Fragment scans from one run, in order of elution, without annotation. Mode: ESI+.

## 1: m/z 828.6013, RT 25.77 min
mz	Height [%]
171.170	19
227.250	100
228.016	4
271.336	3
303.300	5
359.379	5
475.502	13
716.758	10
741.698	6
810.893	9
811.789	14

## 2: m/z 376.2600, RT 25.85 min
mz	Height [%]
109.080	5
126.927	3
149.197	3
155.196	3
260.306	14
261.305	7
262.290	100
263.315	39
293.363	16
302.349	8
319.373	5
320.338	12
358.431	54
359.328	9

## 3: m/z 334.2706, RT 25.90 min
mz	Height [%]
110.127	5
138.960	5
173.215	5
181.085	7
191.246	7
194.911	100
204.247	43
205.059	6
206.236	5
208.935	59
210.260	9
260.280	6
317.286	16

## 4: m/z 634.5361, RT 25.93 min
mz	Height [%]
184.162	5
493.573	29
516.659	4
521.622	8
522.536	47
558.595	5
571.689	5
574.674	9
576.692	11
577.878	7
578.695	7
587.781	8
589.547	5
591.716	8
598.645	4
602.595	5
616.596	100
617.610	43

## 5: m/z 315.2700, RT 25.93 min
mz	Height [%]
95.085	4
175.112	3
203.143	8
217.158	4
231.174	49
258.250	4
286.309	3
296.294	14
297.297	100

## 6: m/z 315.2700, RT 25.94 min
mz	Height [%]
97.119	31
129.150	35
149.196	43
166.885	28
203.251	95
220.080	43
237.188	55
247.104	100
259.306	53
259.918	99
307.717	30

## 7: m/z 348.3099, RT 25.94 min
mz	Height [%]
89.069	17
132.982	13
136.146	6
152.127	30
166.210	12
206.071	7
212.269	3
222.199	4
252.196	4
263.296	3
313.389	11
330.359	100

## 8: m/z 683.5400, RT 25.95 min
mz	Height [%]
181.026	27
227.046	4
249.146	5
259.109	9
283.108	14
313.120	31
369.182	100
404.274	4
485.346	4
516.402	9
543.190	32
569.477	4
571.221	27
597.473	5
599.252	26
627.283	44
655.314	6
683.536	5

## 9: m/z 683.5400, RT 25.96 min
mz	Height [%]
369.275	9
429.219	6
516.588	4
530.645	4
571.481	8
597.671	4
627.483	100
628.491	12
647.638	4
653.699	11
655.461	4
665.743	8
666.545	5

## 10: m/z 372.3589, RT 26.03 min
mz	Height [%]
123.118	5
186.224	20
203.241	7
218.249	23
232.121	9
233.257	6
254.313	16
271.261	5
288.341	15
295.078	9
300.287	9
310.733	8
311.664	15
313.358	22
329.339	6
330.321	8
355.393	100
356.253	75

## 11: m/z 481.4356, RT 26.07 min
mz	Height [%]
229.169	8
337.370	4
359.410	4
379.364	4
393.440	4
397.450	7
407.458	10
421.483	12
423.467	12
424.451	8
425.408	40
434.523	4
435.505	7
438.480	3
445.515	14
449.500	6
463.525	100
464.463	15

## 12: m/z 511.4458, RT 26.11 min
mz	Height [%]
227.242	4
283.232	4
297.343	5
311.324	3
363.328	4
409.370	5
437.374	8
438.534	4
448.547	9
451.487	11
453.469	18
455.462	17
466.560	16
479.450	8
483.578	5
493.508	100
494.540	35
503.201	5

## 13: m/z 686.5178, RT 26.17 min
mz	Height [%]
283.351	4
284.339	4
429.224	3
431.205	9
489.511	9
514.555	11
515.589	3
573.729	9
574.550	100
575.166	4
626.700	69
627.670	3
651.570	4
668.696	8
669.646	7

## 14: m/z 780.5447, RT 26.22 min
mz	Height [%]
171.140	34
227.224	100
227.922	9
431.462	4
487.434	5
721.708	4
763.021	10
763.750	46

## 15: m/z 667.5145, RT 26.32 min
mz	Height [%]
184.073	5
291.190	4
309.281	4
376.259	15
412.292	5
440.290	16
496.352	91
524.347	27
543.398	8
580.409	100

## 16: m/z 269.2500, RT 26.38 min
mz	Height [%]
76.007	22
107.998	67
113.046	14
116.105	100
226.180	26
245.759	23
258.146	44

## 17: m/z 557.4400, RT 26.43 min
mz	Height [%]
313.351	9
329.294	9
371.352	12
403.429	86
445.458	100
476.542	75
483.555	8
497.561	9
499.532	9
501.439	12
513.575	11
514.488	8
538.638	16
539.597	75
540.616	25
542.614	82
548.433	64
549.073	22

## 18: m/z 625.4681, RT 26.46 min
mz	Height [%]
376.259	10
440.290	10
496.353	84
524.348	21
580.410	100

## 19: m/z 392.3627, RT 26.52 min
mz	Height [%]
95.085	3
97.101	3
109.101	4
121.101	4
123.116	6
135.080	3
137.132	4
149.022	3
207.112	4
308.196	100
319.311	9
334.280	4
336.239	7
374.243	39
374.345	7

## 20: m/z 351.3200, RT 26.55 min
mz	Height [%]
95.102	31
109.135	100
111.150	35
121.060	42
125.131	27
137.172	48
149.105	26
151.181	65
163.186	22
183.226	23
189.196	23
191.236	36
205.229	25
221.246	29
225.258	33
253.297	30
267.288	44
295.349	54

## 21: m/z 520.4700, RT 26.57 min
mz	Height [%]
254.172	6
296.219	100
408.343	23
520.470	14

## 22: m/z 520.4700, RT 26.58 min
mz	Height [%]
296.325	100
296.960	9
460.559	8
462.547	6
464.521	8
475.517	6
502.587	32
503.498	29

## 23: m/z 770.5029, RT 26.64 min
mz	Height [%]
184.073	4
275.175	4
293.185	15
365.186	4
376.259	100
382.212	13
383.196	9
399.238	3
465.285	19
466.269	95
483.295	33
484.280	5
549.343	22
567.353	36
585.364	3
668.437	14
686.447	10
770.505	47

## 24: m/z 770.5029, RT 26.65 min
mz	Height [%]
293.237	5
376.367	70
465.434	13
466.415	100
467.367	4
549.499	23
567.535	91
668.615	89
752.834	7

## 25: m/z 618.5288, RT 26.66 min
mz	Height [%]
98.096	4
140.107	4
240.156	26
352.281	3
394.279	100
506.404	16
618.530	10

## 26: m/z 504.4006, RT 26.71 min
mz	Height [%]
138.183	11
209.175	4
321.357	24
361.257	6
364.419	13
377.292	13
378.296	10
391.453	12
392.397	75
393.093	4
444.484	10
459.412	14
461.557	4
472.572	4
476.568	100
485.568	12
486.591	21
487.500	28

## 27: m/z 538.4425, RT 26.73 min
mz	Height [%]
281.192	4
283.251	5
314.313	7
351.400	6
379.452	5
408.454	4
417.464	12
426.454	100
464.566	3
478.572	3
491.597	58
493.569	8
505.237	16
519.616	5
520.749	54
521.453	48

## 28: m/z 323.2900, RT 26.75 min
mz	Height [%]
109.135	89
111.146	86
123.137	100
125.143	25
135.179	23
137.176	82
139.143	35
141.134	32
151.083	76
155.134	58
163.194	26
165.208	90
239.274	73
266.230	28
286.715	24
304.346	37
306.251	40

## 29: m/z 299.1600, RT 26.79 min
mz	Height [%]
149.130	94
243.231	100

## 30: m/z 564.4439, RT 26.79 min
mz	Height [%]
133.086	4
140.143	10
309.278	57
310.281	100

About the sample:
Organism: Homo sapiens
Acquired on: LTQ Orbitrap Velos
Study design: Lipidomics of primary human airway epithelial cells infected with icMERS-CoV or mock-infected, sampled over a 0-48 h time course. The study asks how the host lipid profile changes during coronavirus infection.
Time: 0 h
Method: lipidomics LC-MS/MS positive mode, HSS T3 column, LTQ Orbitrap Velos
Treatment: mock infection
Material: primary human airway epithelial cells
Data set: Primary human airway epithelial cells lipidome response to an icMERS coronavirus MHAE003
